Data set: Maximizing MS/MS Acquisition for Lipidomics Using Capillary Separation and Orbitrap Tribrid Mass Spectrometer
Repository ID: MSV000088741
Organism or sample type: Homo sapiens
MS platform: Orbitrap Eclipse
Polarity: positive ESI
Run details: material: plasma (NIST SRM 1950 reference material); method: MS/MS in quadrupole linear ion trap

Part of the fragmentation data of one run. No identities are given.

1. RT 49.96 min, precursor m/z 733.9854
ABUNDANT (over 25%):
102.114 184.050 185.171 468.730 469.169 510.838 511.170 550.045
LESS ABUNDANT (5 to 25%):
328.307 384.788 426.918 441.994 467.868 470.806 472.709 514.864 523.036 584.216

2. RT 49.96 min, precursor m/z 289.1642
ABUNDANT (over 25%):
99.045
LESS ABUNDANT (5 to 25%):
54.998 56.979 83.020 85.066 109.149 115.103 120.950 125.011 135.125 136.951 156.920 175.163 219.167 228.862 229.184 243.081 271.247

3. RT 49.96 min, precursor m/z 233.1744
ABUNDANT (over 25%):
57.031 59.009 69.059 94.927 121.025 162.938 175.138 177.145
LESS ABUNDANT (5 to 25%):
80.953 93.038 105.030 135.089 149.045 172.897 187.144 191.154 205.016 215.147

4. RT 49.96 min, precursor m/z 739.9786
ABUNDANT (over 25%):
102.018 183.976 492.847
LESS ABUNDANT (5 to 25%):
96.855 185.046 380.738 450.828 465.869 476.371 480.234 481.514 507.559 508.031 529.067 534.918 556.006 617.012
LOW ABUNDANCE (up to 5%):
347.863

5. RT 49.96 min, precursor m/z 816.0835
ABUNDANT (over 25%):
184.019
LESS ABUNDANT (5 to 25%):
86.079 354.823 398.712 424.814 466.736 493.692 509.116 523.964 524.864 550.995 583.036
LOW ABUNDANCE (up to 5%):
121.065 168.985 440.667 497.013 551.399 754.875

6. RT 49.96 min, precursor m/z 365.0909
ABUNDANT (over 25%):
56.976 68.938 88.066 102.102 103.138 149.896 242.122 280.033
LESS ABUNDANT (5 to 25%):
58.889 94.993 109.087 126.972 148.882 233.155 246.012 280.763 309.092 354.928

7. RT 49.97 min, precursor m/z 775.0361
ABUNDANT (over 25%):
314.217 315.319 355.853 383.980 425.852 467.806 509.898 513.840 541.846 577.999 604.917 714.948
LESS ABUNDANT (5 to 25%):
398.815 440.800 483.025 525.583 526.040 590.888

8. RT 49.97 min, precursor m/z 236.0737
ABUNDANT (over 25%):
56.996 58.022 95.009 102.113 141.011 179.137 179.882 180.196 219.110
LESS ABUNDANT (5 to 25%):
58.988 73.957 76.973 104.103 158.018 159.082 208.038 218.179 219.934

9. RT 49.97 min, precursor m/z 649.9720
ABUNDANT (over 25%):
369.048 372.725 381.717 398.401 399.714 423.665 439.870 465.846 480.827 508.115 522.825 549.947
LESS ABUNDANT (5 to 25%):
298.369 353.896 380.132 382.139 396.814 422.698

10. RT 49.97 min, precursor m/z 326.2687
ABUNDANT (over 25%):
58.977 242.079
LESS ABUNDANT (5 to 25%):
56.930 71.072 88.067 121.118 183.019 210.165 309.209
LOW ABUNDANCE (up to 5%):
84.959 85.935 165.112 227.008 252.923 266.227 281.015 283.975 298.140

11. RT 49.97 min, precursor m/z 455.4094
ABUNDANT (over 25%):
102.093 231.254
LESS ABUNDANT (5 to 25%):
57.041 71.102 88.105 149.170 156.883 160.012 163.063 210.910 230.859 355.366 355.854 357.696 371.829 385.920 413.984 437.275

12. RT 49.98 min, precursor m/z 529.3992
ABUNDANT (over 25%):
102.105 104.111 184.035
LESS ABUNDANT (5 to 25%):
88.078 105.117 185.029 246.083 369.199 385.765 399.405 439.166 485.311 512.425
LOW ABUNDANCE (up to 5%):
127.006 212.906 244.073 285.191 314.999

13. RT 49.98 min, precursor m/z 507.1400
ABUNDANT (over 25%):
123.047 353.684 381.991 423.759
LESS ABUNDANT (5 to 25%):
88.065 124.152 353.301 355.897 395.354 395.889 411.016 412.237 421.986 424.221 431.251 434.013 440.872 490.249

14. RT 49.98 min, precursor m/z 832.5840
ABUNDANT (over 25%):
184.040 355.099 649.545 773.461
LESS ABUNDANT (5 to 25%):
86.117 90.954 121.060 147.017 166.992 220.926 224.923 239.039 299.079 344.019 358.738 359.128 573.556 627.620

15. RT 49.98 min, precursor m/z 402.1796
ABUNDANT (over 25%):
56.966 71.078 85.092 99.030 149.051 151.144 224.982 226.121 226.986 227.925 228.276 240.157 296.079 297.969 315.886 316.279 345.025 359.124

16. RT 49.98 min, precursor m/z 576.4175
ABUNDANT (over 25%):
102.125
LESS ABUNDANT (5 to 25%):
60.017 66.901 71.042 81.062 84.020 85.094 95.065 96.058 107.122 108.999 123.160 135.130 179.102 368.796 436.506 476.256 524.072

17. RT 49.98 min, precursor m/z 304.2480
ABUNDANT (over 25%):
69.041 99.072 111.153
LESS ABUNDANT (5 to 25%):
54.985 72.946 81.076 83.044 88.072 113.005 199.147 214.939
LOW ABUNDANCE (up to 5%):
71.048 159.084 171.003 216.053 225.186 243.789 244.130

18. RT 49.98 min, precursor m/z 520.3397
ABUNDANT (over 25%):
102.067 104.023 184.175
LESS ABUNDANT (5 to 25%):
88.115 148.851 299.056 300.146 502.275
LOW ABUNDANCE (up to 5%):
86.063 111.005 133.033 166.981 221.032 264.204 271.085 299.828 356.859 416.203

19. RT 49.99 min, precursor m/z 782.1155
ABUNDANT (over 25%):
184.017
LESS ABUNDANT (5 to 25%):
86.058 525.895 553.036 584.931
LOW ABUNDANCE (up to 5%):
124.922 356.765 384.666 441.752 468.813 510.787 557.890 599.408

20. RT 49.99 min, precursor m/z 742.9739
ABUNDANT (over 25%):
411.693 426.834 453.926 468.706 495.802 496.121 510.852 537.898 619.847
LESS ABUNDANT (5 to 25%):
383.807 399.922 425.843 453.536 467.824 511.273 524.826 525.196 619.251

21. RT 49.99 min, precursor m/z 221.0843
ABUNDANT (over 25%):
149.019
LESS ABUNDANT (5 to 25%):
73.064 74.979 91.018 93.086 121.061 163.102 177.028 208.965
LOW ABUNDANCE (up to 5%):
54.934 56.996 69.042 73.993 89.108 92.038 99.081 134.994 166.926

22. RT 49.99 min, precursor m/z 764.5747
ABUNDANT (over 25%):
87.994 110.894 153.021 195.094 280.252 314.979 493.178 536.582 541.148 595.374 624.591 639.099 642.081 658.551 688.582 694.599 723.438 747.702

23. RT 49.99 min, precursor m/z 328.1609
ABUNDANT (over 25%):
221.099 225.027 239.023
LESS ABUNDANT (5 to 25%):
56.979 70.955 72.969 83.006 91.009 98.993 102.118 111.010 233.215 233.996
LOW ABUNDANCE (up to 5%):
154.033 240.978 251.019 251.860 309.914

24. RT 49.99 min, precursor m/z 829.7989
ABUNDANT (over 25%):
184.064 523.436 570.646
LESS ABUNDANT (5 to 25%):
95.045 225.276 570.195
LOW ABUNDANCE (up to 5%):
70.981 80.983 83.113 109.006 111.064 123.136 146.829 272.188 426.065 571.188 716.016

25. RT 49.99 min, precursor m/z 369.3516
ABUNDANT (over 25%):
73.011 91.073 101.050 111.009 129.026 146.955 284.981 357.766
LESS ABUNDANT (5 to 25%):
56.963 149.015 151.006 167.000 168.929 268.982 299.014 301.003 355.095
LOW ABUNDANCE (up to 5%):
54.931

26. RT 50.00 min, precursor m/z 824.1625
ABUNDANT (over 25%):
81.007 88.099 510.914 526.245 552.961 557.819 641.501 765.814
LESS ABUNDANT (5 to 25%):
161.874 362.277 382.214 400.656 440.928 525.906 553.402 584.879 586.038 762.210

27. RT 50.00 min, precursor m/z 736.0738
ABUNDANT (over 25%):
102.047 184.048 466.740 550.786
LESS ABUNDANT (5 to 25%):
73.922 88.087 285.333 339.339 398.690 439.720 508.921 523.977 527.937 551.305 555.175 575.572 580.208 582.992

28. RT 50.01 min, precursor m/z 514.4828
ABUNDANT (over 25%):
88.032 89.060
LOW ABUNDANCE (up to 5%):
120.968 371.905 421.186 445.130

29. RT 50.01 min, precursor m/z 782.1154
ABUNDANT (over 25%):
184.026
LESS ABUNDANT (5 to 25%):
88.069 470.864 554.981 586.845
LOW ABUNDANCE (up to 5%):
86.068 185.122 185.930 386.819 527.959 740.988

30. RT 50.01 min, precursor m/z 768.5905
ABUNDANT (over 25%):
184.008
LESS ABUNDANT (5 to 25%):
627.585 768.600
LOW ABUNDANCE (up to 5%):
86.070 185.054 495.409 750.264

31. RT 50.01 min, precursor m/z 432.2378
ABUNDANT (over 25%):
119.140 135.141
LESS ABUNDANT (5 to 25%):
68.989 73.044 74.065 89.037 91.013 98.949 102.117 133.057 143.895 167.058 343.909 361.307 361.768 362.196
LOW ABUNDANCE (up to 5%):
239.286 415.299

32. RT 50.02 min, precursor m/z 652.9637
ABUNDANT (over 25%):
387.690 471.879 513.718 528.899 555.971 588.036
LESS ABUNDANT (5 to 25%):
448.204 472.262 475.026 504.188 504.846 511.892 526.264 528.065 531.920 534.985 555.527 617.008

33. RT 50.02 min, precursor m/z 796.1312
ABUNDANT (over 25%):
102.069
LESS ABUNDANT (5 to 25%):
86.060 184.034 363.073 405.780 440.811 449.199 450.378 471.565 484.879 512.985 513.821 524.395 554.932 555.710 556.443 560.943 740.235

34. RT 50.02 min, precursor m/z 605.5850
ABUNDANT (over 25%):
81.011 95.131 109.133 299.286 346.240 570.659
LESS ABUNDANT (5 to 25%):
71.034 83.057 85.105 97.117 111.088 123.156 134.989 225.229 265.231 267.094 359.959 430.996

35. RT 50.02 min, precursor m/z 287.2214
ABUNDANT (over 25%):
54.902 69.090 80.929 99.025 111.090 161.022 227.229 269.103
LESS ABUNDANT (5 to 25%):
57.055 62.947 70.922 82.933 107.047 125.015 147.045 149.130 213.092 270.732

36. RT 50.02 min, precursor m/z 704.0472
ABUNDANT (over 25%):
174.788 184.063 185.096 288.814 309.978 367.200 426.322 441.924 442.772 469.070 491.041 495.765 510.094 510.976 525.979 537.924 553.007
LESS ABUNDANT (5 to 25%):
438.902

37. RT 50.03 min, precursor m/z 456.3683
ABUNDANT (over 25%):
71.089 74.026 85.023 88.014 356.810 386.768 425.712
LESS ABUNDANT (5 to 25%):
83.984 95.014 132.862 177.079 209.017 231.009 249.103 267.961 357.803 369.450 413.686

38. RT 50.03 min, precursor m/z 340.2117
ABUNDANT (over 25%):
56.985 83.061 100.081 164.952 209.133 210.157 221.113 277.274
LESS ABUNDANT (5 to 25%):
69.014 70.004 95.117 98.048 109.044 147.031 154.948 227.219 249.127 267.123

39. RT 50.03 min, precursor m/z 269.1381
ABUNDANT (over 25%):
54.916 99.110 100.019
LESS ABUNDANT (5 to 25%):
55.934 56.976 69.077 71.009 81.028 158.054 167.090 168.209 214.052
LOW ABUNDANCE (up to 5%):
72.081 98.063 178.059 199.841 210.156 228.129

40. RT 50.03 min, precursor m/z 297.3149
ABUNDANT (over 25%):
54.926 80.965 225.152 226.989
LESS ABUNDANT (5 to 25%):
56.951 69.050 70.900 73.017 75.034 82.999 85.038 91.014 91.985 96.999 226.050 228.872 281.037 282.952

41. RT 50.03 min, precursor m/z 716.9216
ABUNDANT (over 25%):
385.881 399.665 426.945 427.720 442.652 469.819 484.958 511.981 543.924 579.863 607.013
LESS ABUNDANT (5 to 25%):
355.844 385.024 400.852 483.804 510.982 522.839 564.903

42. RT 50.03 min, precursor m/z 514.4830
ABUNDANT (over 25%):
102.112
LESS ABUNDANT (5 to 25%):
85.050 89.065 119.059 327.110 355.127
LOW ABUNDANCE (up to 5%):
68.968 358.440 359.186 386.899 400.467 401.176 427.316 428.671 442.088 456.075 474.308 498.351

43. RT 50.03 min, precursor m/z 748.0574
ABUNDANT (over 25%):
88.112 102.129
LESS ABUNDANT (5 to 25%):
198.950 243.125 391.929 397.797 416.852 458.830 472.880 482.991 494.228 540.334 540.929 542.984 545.320 550.033 618.911 625.242

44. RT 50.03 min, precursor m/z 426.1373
ABUNDANT (over 25%):
228.977 270.881 355.787 383.709
LESS ABUNDANT (5 to 25%):
101.029 231.201 271.286 288.954 349.022 369.794 384.233
LOW ABUNDANCE (up to 5%):
71.100 74.073 121.066 230.809 293.089 382.394 398.039

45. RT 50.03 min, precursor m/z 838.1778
ABUNDANT (over 25%):
183.882 356.950 358.209 525.800 552.948
LESS ABUNDANT (5 to 25%):
142.026 217.121 360.976 367.775 372.868 400.744 422.036 428.705 482.787 511.474 557.889 575.586 640.544

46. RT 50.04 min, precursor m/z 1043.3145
ABUNDANT (over 25%):
356.666 384.723 510.881 525.082 526.105 553.026
LESS ABUNDANT (5 to 25%):
383.804 426.659 468.523 468.899 498.912 499.694 509.947 525.799 552.005 584.986 628.681 634.964

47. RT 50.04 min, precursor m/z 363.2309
ABUNDANT (over 25%):
57.071 148.974
LESS ABUNDANT (5 to 25%):
250.987
LOW ABUNDANCE (up to 5%):
85.030 118.955 120.858 123.110 133.034 164.975 194.966 220.020 233.263 306.943

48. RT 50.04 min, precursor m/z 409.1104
ABUNDANT (over 25%):
228.972 270.907
LOW ABUNDANCE (up to 5%):
56.956 88.075 100.931 212.974 230.774 231.167 235.210 248.849 289.038 349.037 349.353 352.398 354.868

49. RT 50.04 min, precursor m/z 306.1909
ABUNDANT (over 25%):
87.998 99.099
LESS ABUNDANT (5 to 25%):
54.928 56.951 69.044 72.991 95.070 113.042 135.135 159.106 165.198 218.086 227.040
LOW ABUNDANCE (up to 5%):
80.887 142.960 173.787 260.048 288.344

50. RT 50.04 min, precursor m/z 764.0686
ABUNDANT (over 25%):
88.088 89.056 103.086 267.882 565.836 746.671
LESS ABUNDANT (5 to 25%):
71.878 187.118 260.273 283.934 287.083 355.103 484.969 498.713 507.946 572.876 620.298 722.988

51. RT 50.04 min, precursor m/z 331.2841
ABUNDANT (over 25%):
98.999 228.956 271.066
LESS ABUNDANT (5 to 25%):
56.952 81.061 84.959 91.037 92.071 95.099 97.006 108.034 109.092 116.970 148.942 177.052 242.923 257.048 313.212

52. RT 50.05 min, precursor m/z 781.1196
ABUNDANT (over 25%):
88.034 509.798 552.029 584.007
LESS ABUNDANT (5 to 25%):
147.073 184.173 430.171 439.765 446.927 467.692 468.080 524.973 550.905 587.904 598.515 618.126 650.793 720.865

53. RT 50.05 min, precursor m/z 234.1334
ABUNDANT (over 25%):
111.070 155.091 173.083 217.082
LESS ABUNDANT (5 to 25%):
44.907 54.974 56.944 70.963 83.009 89.020 99.043 101.035 122.090 128.826 159.933 177.885 199.036 216.039

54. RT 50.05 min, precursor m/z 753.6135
ABUNDANT (over 25%):
184.033 185.047
LESS ABUNDANT (5 to 25%):
185.955 550.969
LOW ABUNDANCE (up to 5%):
86.038 354.923 382.723 570.612 725.377

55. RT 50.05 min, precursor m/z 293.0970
ABUNDANT (over 25%):
101.007 123.036 149.051
LESS ABUNDANT (5 to 25%):
56.968 58.933 83.033 95.105 109.086 121.020 167.079 197.151
LOW ABUNDANCE (up to 5%):
80.984 175.179 209.151 237.221 250.841 257.308 274.937

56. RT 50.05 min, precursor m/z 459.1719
ABUNDANT (over 25%):
91.045 148.967 150.025 167.027 221.190 224.987 226.015 239.138 239.928 296.176 298.881 300.094 370.184 383.289
LESS ABUNDANT (5 to 25%):
73.009 158.905 220.855 299.236

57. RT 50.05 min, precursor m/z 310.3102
ABUNDANT (over 25%):
56.978 69.023 97.056 101.085
LESS ABUNDANT (5 to 25%):
59.981 85.026 85.995 88.112 95.008 107.024 123.074 135.020 149.050 153.181 192.222 265.114 268.206 275.222

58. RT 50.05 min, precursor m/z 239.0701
ABUNDANT (over 25%):
44.993 73.001 88.975 91.027 102.053 105.041 221.051
LESS ABUNDANT (5 to 25%):
57.051 58.943 69.079 71.020 81.040 95.014 109.011 119.076 123.058 133.108 163.023

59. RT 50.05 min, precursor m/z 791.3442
ABUNDANT (over 25%):
184.019 314.380 315.382 775.360
LESS ABUNDANT (5 to 25%):
122.060 314.965 651.499
LOW ABUNDANCE (up to 5%):
96.958 105.880 136.158 264.301 359.250 407.141 426.838 548.948 568.675 632.074 733.593

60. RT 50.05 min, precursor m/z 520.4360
ABUNDANT (over 25%):
88.118 104.114 184.086
LESS ABUNDANT (5 to 25%):
74.059 86.021 89.081 101.855 102.887 148.921 213.021 223.972 284.349 294.177 298.972 300.027 359.992 502.352 503.182

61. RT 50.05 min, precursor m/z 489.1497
ABUNDANT (over 25%):
72.972 105.058 123.042 401.030 411.062 419.041
LESS ABUNDANT (5 to 25%):
74.013 88.084 102.086 149.038 253.312 314.166 348.401 361.324 453.030 454.717 461.013 471.135

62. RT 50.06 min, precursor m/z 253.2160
ABUNDANT (over 25%):
56.984 68.989 80.916 85.059 95.128 97.048 98.965 109.099 141.101 197.116 228.912
LESS ABUNDANT (5 to 25%):
67.035 71.071 123.082 151.030 155.021 178.913 229.227

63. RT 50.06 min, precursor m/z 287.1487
ABUNDANT (over 25%):
56.998 69.092 99.054 111.015 121.081 149.157 161.110 245.132 269.008
LESS ABUNDANT (5 to 25%):
81.087 85.041 95.017 104.953 109.146 113.080 124.963 162.963 259.085

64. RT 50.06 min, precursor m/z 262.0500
ABUNDANT (over 25%):
99.030 159.888 177.906 219.996
LESS ABUNDANT (5 to 25%):
56.929 60.037 68.994 96.990 118.006 121.970 156.928 160.950 171.891 189.857 201.951 216.062 244.155 246.899

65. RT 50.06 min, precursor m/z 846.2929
ABUNDANT (over 25%):
95.128 148.872 221.130 225.024 238.910 239.216 281.023 286.330 298.871 369.120 476.018 571.032 575.760 668.314
LESS ABUNDANT (5 to 25%):
225.743 358.890 621.123 787.573

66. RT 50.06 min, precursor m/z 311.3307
ABUNDANT (over 25%):
221.050 225.024 239.087
LESS ABUNDANT (5 to 25%):
56.987 69.094 72.951 91.113 226.922
LOW ABUNDANCE (up to 5%):
58.975 83.016 85.084 94.988 101.095 109.028 111.100 135.125 142.031 293.156

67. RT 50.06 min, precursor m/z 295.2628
ABUNDANT (over 25%):
225.041
LESS ABUNDANT (5 to 25%):
57.036 72.996 90.993 226.979
LOW ABUNDANCE (up to 5%):
249.186

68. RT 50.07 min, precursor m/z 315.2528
ABUNDANT (over 25%):
56.908 71.096 81.004 92.086 139.177 149.056 185.030 203.132
LESS ABUNDANT (5 to 25%):
69.056 88.090 93.021 97.070 111.012 150.018 150.945 225.138 226.210 227.012

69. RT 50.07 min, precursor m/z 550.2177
ABUNDANT (over 25%):
356.761 384.787 426.807 468.847
LESS ABUNDANT (5 to 25%):
222.033 223.075 239.171 240.064 241.082 383.794 510.964
LOW ABUNDANCE (up to 5%):
221.079 226.074 227.017 242.068 297.236 356.089 372.202

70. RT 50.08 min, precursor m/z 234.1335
ABUNDANT (over 25%):
56.954 179.053
LESS ABUNDANT (5 to 25%):
123.026 217.122
LOW ABUNDANCE (up to 5%):
95.072 101.076 107.092 109.083 118.078 121.144 135.109 137.116 147.081 162.921 174.152 176.952 189.080 219.023

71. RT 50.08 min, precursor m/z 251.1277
ABUNDANT (over 25%):
58.936 99.007
LESS ABUNDANT (5 to 25%):
56.957 95.072 120.036 149.022 153.003 233.246
LOW ABUNDANCE (up to 5%):
66.886 81.036 97.109 109.012 119.015 121.038 162.993 174.989 191.058 232.892

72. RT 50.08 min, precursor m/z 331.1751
ABUNDANT (over 25%):
98.951
LESS ABUNDANT (5 to 25%):
56.956 71.021 81.035 85.019 91.046 95.067 107.972 109.039 120.958 149.007 177.099 228.947 270.929
LOW ABUNDANCE (up to 5%):
83.002 102.017 173.134 313.051

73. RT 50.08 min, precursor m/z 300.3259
ABUNDANT (over 25%):
57.016 70.991 85.020 97.081 282.172 284.031
LESS ABUNDANT (5 to 25%):
68.942 85.984 89.004 109.059 114.053 114.987 123.006 140.880 197.069 236.086 239.850 254.803

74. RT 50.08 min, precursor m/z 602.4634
ABUNDANT (over 25%):
66.933 68.906 92.976 97.051 107.138 109.022 123.160 133.126 161.208 356.956 384.671 413.154 424.690 427.456 441.683 455.085 469.693 497.079
